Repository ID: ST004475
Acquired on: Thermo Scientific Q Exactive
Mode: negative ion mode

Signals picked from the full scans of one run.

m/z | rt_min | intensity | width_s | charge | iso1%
117.019 | 12.84 | 3.3e5 | 53 | - | -
177.040 | 12.85 | 5.4e4 | 24 | - | -
99.006 | 12.86 | 2.7e5 | 290 | - | -
115.004 | 12.86 | 8.0e4 | 9 | - | -
203.056 | 12.89 | 4.0e4 | 48 | - | -
163.025 | 12.90 | 3.0e4 | 14 | - | -
98.972 | 12.91 | 4.9e4 | 11 | - | -
189.040 | 12.91 | 4.6e4 | 14 | - | -
105.955 | 12.91 | 4.0e4 | 14 | - | -
179.056 | 12.91 | 3.5e4 | 32 | - | -
175.025 | 12.93 | 5.0e4 | 7 | - | -
83.001 | 12.95 | 3.5e4 | 15 | - | -
205.035 | 12.96 | 3.2e4 | 12 | - | -
98.956 | 12.97 | 3.1e4 | 9 | - | -
140.963 | 12.98 | 1.5e5 | 5 | - | -
171.911 | 12.98 | 2.9e4 | 11 | - | -
193.024 | 12.99 | 3.0e4 | 21 | - | -
196.976 | 13.00 | 3.6e4 | 8 | - | -
136.892 | 13.01 | 8.0e4 | 10 | - | -
236.953 | 13.01 | 6.2e4 | 8 | - | -
192.911 | 13.01 | 3.3e4 | 10 | - | -
158.939 | 13.02 | 3.1e5 | 11 | - | -
134.895 | 13.02 | 2.2e5 | 11 | - | -
99.926 | 13.02 | 1.9e5 | 50 | - | -
160.935 | 13.02 | 1.3e5 | 10 | - | -
117.929 | 13.02 | 1.3e5 | 9 | - | -
156.999 | 13.02 | 1.0e5 | 12 | - | -
195.906 | 13.02 | 9.8e4 | 9 | 1 | 12
196.895 | 13.02 | 9.7e4 | 9 | - | -
159.939 | 13.02 | 6.2e4 | 11 | - | -
114.934 | 13.02 | 5.5e4 | 11 | - | -
155.064 | 13.02 | 3.2e4 | 18 | - | -
78.982 | 13.02 | 3.0e4 | 10 | - | -
111.009 | 13.03 | 1.8e5 | 22 | - | -
115.921 | 13.03 | 5.1e4 | 10 | - | -
391.021 | 13.03 | 3.6e4 | 2 | - | -
118.927 | 13.03 | 2.9e4 | 11 | - | -
174.934 | 13.05 | 3.6e4 | 10 | - | -
294.993 | 13.07 | 5.7e4 | 20 | - | -
314.905 | 13.07 | 5.6e4 | 29 | - | -
176.936 | 13.09 | 1.1e5 | 27 | - | -
115.004 | 13.09 | 3.9e4 | 21 | - | -
194.946 | 13.10 | 2.5e5 | 27 | - | -
97.000 | 13.10 | 1.0e5 | 2 | - | -
96.939 | 13.10 | 9.9e4 | 24 | - | -
83.049 | 13.10 | 3.8e4 | 42 | - | -
105.955 | 13.10 | 3.2e4 | 11 | - | -
155.063 | 13.11 | 3.8e4 | 32 | - | -
78.981 | 13.11 | 3.3e4 | 35 | - | -
98.974 | 13.13 | 6.8e4 | 42 | - | -
159.965 | 13.14 | 8.0e4 | 22 | - | -
140.964 | 13.15 | 1.5e5 | 10 | - | -
83.001 | 13.15 | 3.9e4 | 47 | - | -
78.936 | 13.15 | 3.3e4 | 24 | - | -
120.987 | 13.15 | 2.9e4 | 46 | - | -
254.913 | 13.15 | 2.9e4 | 21 | - | -
96.939 | 13.16 | 1.1e5 | 7 | - | -
83.001 | 13.19 | 3.7e4 | 14 | - | -
154.941 | 13.19 | 3.3e4 | 14 | - | -
105.955 | 13.19 | 3.0e4 | 9 | - | -
156.999 | 13.21 | 1.2e5 | 14 | - | -
179.038 | 13.24 | 2.8e5 | 53 | - | -
141.070 | 13.24 | 1.5e5 | 17 | - | -
97.000 | 13.24 | 1.1e5 | 14 | - | -
105.955 | 13.29 | 3.0e4 | 7 | - | -
156.999 | 13.30 | 1.1e5 | 11 | - | -
140.963 | 13.33 | 1.5e5 | 9 | - | -
105.955 | 13.37 | 3.2e4 | 6 | - | -
156.998 | 13.47 | 1.1e5 | 4 | - | -
105.955 | 13.48 | 3.5e4 | 25 | - | -
155.064 | 13.49 | 3.8e4 | 16 | - | -
140.963 | 13.58 | 1.6e5 | 7 | - | -
156.998 | 13.58 | 1.2e5 | 4 | - | -
154.940 | 13.59 | 3.8e4 | 8 | - | -
115.004 | 13.60 | 3.5e4 | 8 | - | -
141.071 | 13.62 | 1.5e5 | 6 | - | -
97.000 | 13.62 | 6.4e4 | 4 | - | -
115.077 | 13.66 | 1.4e5 | 375 | - | -
101.061 | 13.66 | 9.8e4 | 258 | - | -
140.962 | 13.68 | 6.9e4 | 4 | - | -
156.998 | 13.70 | 1.2e5 | 8 | - | -
96.939 | 13.70 | 6.1e4 | 9 | - | -
83.001 | 13.70 | 4.0e4 | 20 | - | -
154.940 | 13.70 | 3.8e4 | 20 | - | -
97.000 | 13.70 | 3.4e4 | 4 | - | -
155.064 | 13.71 | 3.3e4 | 3 | - | -
117.056 | 13.72 | 3.4e5 | 3 | - | -
141.070 | 13.72 | 3.3e5 | 3 | - | -
130.051 | 13.72 | 2.8e5 | 3 | - | -
92.034 | 13.72 | 2.2e5 | 3 | - | -
92.975 | 13.72 | 2.1e5 | 3 | - | -
158.082 | 13.72 | 2.0e5 | 3 | - | -
144.067 | 13.72 | 1.8e5 | 3 | - | -
112.041 | 13.72 | 1.7e5 | 3 | - | -
116.973 | 13.72 | 1.4e5 | 3 | - | -
172.098 | 13.72 | 1.1e5 | 3 | - | -
145.087 | 13.72 | 1.1e5 | 3 | - | -
72.993 | 13.72 | 1.0e5 | 3 | - | -
127.015 | 13.72 | 9.3e4 | 4 | - | -
99.009 | 13.72 | 8.3e4 | 4 | - | -
100.004 | 13.72 | 7.8e4 | 4 | - | -
143.991 | 13.72 | 7.6e4 | 23 | - | -
124.052 | 13.72 | 7.5e4 | 3 | - | -
118.051 | 13.72 | 7.4e4 | 3 | - | -
83.049 | 13.72 | 7.0e4 | 11 | - | -
110.025 | 13.72 | 6.3e4 | 4 | - | -
94.972 | 13.72 | 6.2e4 | 3 | - | -
153.017 | 13.72 | 5.5e4 | 3 | - | -
102.020 | 13.72 | 5.0e4 | 4 | - | -
112.999 | 13.72 | 4.6e4 | 3 | - | -
186.113 | 13.72 | 4.5e4 | 3 | - | -
169.051 | 13.72 | 4.4e4 | 5 | - | -
144.992 | 13.72 | 3.6e4 | 38 | - | -
271.228 | 13.72 | 3.5e4 | 8 | - | -
141.071 | 13.76 | 1.6e5 | 16 | - | -
97.000 | 13.76 | 6.3e4 | 15 | - | -
121.072 | 13.76 | 3.1e4 | 30 | - | -
98.974 | 13.79 | 3.9e4 | 5 | - | -
156.998 | 13.80 | 1.1e5 | 8 | - | -
98.974 | 13.85 | 3.4e4 | 4 | - | -
140.963 | 13.86 | 1.5e5 | 11 | - | -
96.939 | 13.86 | 5.6e4 | 14 | - | -
98.974 | 13.90 | 3.2e4 | 8 | - | -
156.998 | 13.93 | 1.2e5 | 10 | - | -
105.955 | 13.96 | 3.4e4 | 19 | - | -
176.984 | 13.96 | 3.4e4 | 138 | - | -
154.941 | 13.98 | 3.6e4 | 13 | - | -
98.974 | 14.02 | 3.6e4 | 7 | - | -
141.071 | 14.03 | 1.6e5 | 16 | - | -
141.070 | 14.04 | 1.4e5 | 6 | - | -
74.024 | 14.05 | 2.0e5 | 10 | - | -
140.963 | 14.07 | 1.6e5 | 5 | - | -
96.939 | 14.07 | 5.4e4 | 13 | - | -
83.001 | 14.07 | 3.9e4 | 17 | - | -
115.004 | 14.07 | 3.4e4 | 52 | - | -
129.077 | 14.09 | 6.0e4 | 4 | - | -
140.964 | 14.10 | 1.3e5 | 4 | - | -
98.974 | 14.10 | 3.1e4 | 4 | - | -
303.233 | 14.17 | 3.2e4 | 5 | - | -
140.963 | 14.27 | 1.5e5 | 11 | - | -
96.939 | 14.27 | 4.9e4 | 8 | - | -
154.939 | 14.27 | 3.8e4 | 13 | - | -
83.001 | 14.27 | 3.6e4 | 13 | - | -
171.139 | 14.30 | 9.9e4 | 93 | - | -
129.092 | 14.30 | 7.7e4 | 94 | - | -
157.123 | 14.31 | 1.7e5 | 94 | - | -
181.009 | 14.32 | 7.4e4 | 104 | - | -
96.939 | 14.37 | 4.5e4 | 3 | - | -
154.941 | 14.37 | 3.7e4 | 3 | - | -
83.001 | 14.37 | 3.4e4 | 3 | - | -
105.955 | 14.38 | 3.0e4 | 8 | - | -
185.155 | 14.41 | 3.4e4 | 84 | - | -
141.072 | 14.44 | 5.5e4 | 3 | - | -
154.939 | 14.44 | 3.8e4 | 6 | - | -
143.108 | 14.45 | 1.4e5 | 94 | 1 | 12
98.974 | 14.45 | 3.1e4 | 20 | - | -
198.954 | 14.48 | 5.5e4 | 151 | - | -
141.071 | 14.51 | 1.4e5 | 3 | - | -
96.939 | 14.53 | 4.8e4 | 5 | - | -
154.940 | 14.53 | 3.8e4 | 5 | - | -
83.001 | 14.53 | 3.6e4 | 5 | - | -
140.963 | 14.55 | 1.3e5 | 3 | - | -
141.070 | 14.56 | 1.5e5 | 3 | - | -
115.004 | 14.56 | 3.3e4 | 4 | - | -
246.981 | 14.59 | 5.2e4 | 129 | - | -
140.963 | 14.63 | 1.5e5 | 4 | - | -
141.071 | 14.68 | 1.5e5 | 7 | - | -
156.998 | 14.68 | 1.2e5 | 76 | - | -
97.000 | 14.68 | 4.5e4 | 4 | - | -
155.063 | 14.68 | 3.8e4 | 4 | - | -
96.939 | 14.69 | 4.1e4 | 6 | - | -
140.964 | 14.70 | 1.5e5 | 2 | - | -
154.941 | 14.70 | 3.4e4 | 4 | - | -
83.001 | 14.70 | 3.3e4 | 4 | - | -
140.963 | 14.82 | 1.5e5 | 11 | - | -
204.971 | 14.89 | 6.5e4 | 75 | - | -
154.940 | 15.02 | 3.9e4 | 15 | - | -
280.957 | 15.08 | 3.1e4 | 132 | - | -
141.071 | 15.13 | 1.1e5 | 6 | - | -
96.977 | 15.23 | 5.4e4 | 112 | - | -
162.960 | 15.23 | 3.1e4 | 80 | - | -
155.064 | 15.25 | 3.7e4 | 28 | - | -
140.963 | 15.29 | 1.6e5 | 7 | - | -
83.001 | 15.30 | 4.8e4 | 23 | - | -
156.998 | 15.32 | 1.0e5 | 2 | - | -
159.939 | 15.34 | 3.1e4 | 25 | - | -
121.072 | 15.35 | 3.2e4 | 33 | - | -
141.071 | 15.36 | 1.8e5 | 11 | - | -
116.973 | 15.38 | 8.1e4 | 2 | - | -
141.070 | 15.39 | 1.7e5 | 3 | - | -
156.999 | 15.39 | 1.1e5 | 4 | - | -
134.865 | 15.39 | 9.9e4 | 10 | - | -
134.866 | 15.39 | 6.2e4 | 12 | - | -
136.863 | 15.39 | 4.0e4 | 7 | - | -
132.868 | 15.40 | 1.6e5 | 14 | - | -
224.803 | 15.40 | 5.4e4 | 14 | - | -
96.939 | 15.41 | 5.6e4 | 6 | - | -
105.955 | 15.41 | 4.3e4 | 31 | - | -
83.001 | 15.41 | 3.4e4 | 7 | - | -
120.988 | 15.41 | 2.9e4 | 14 | - | -
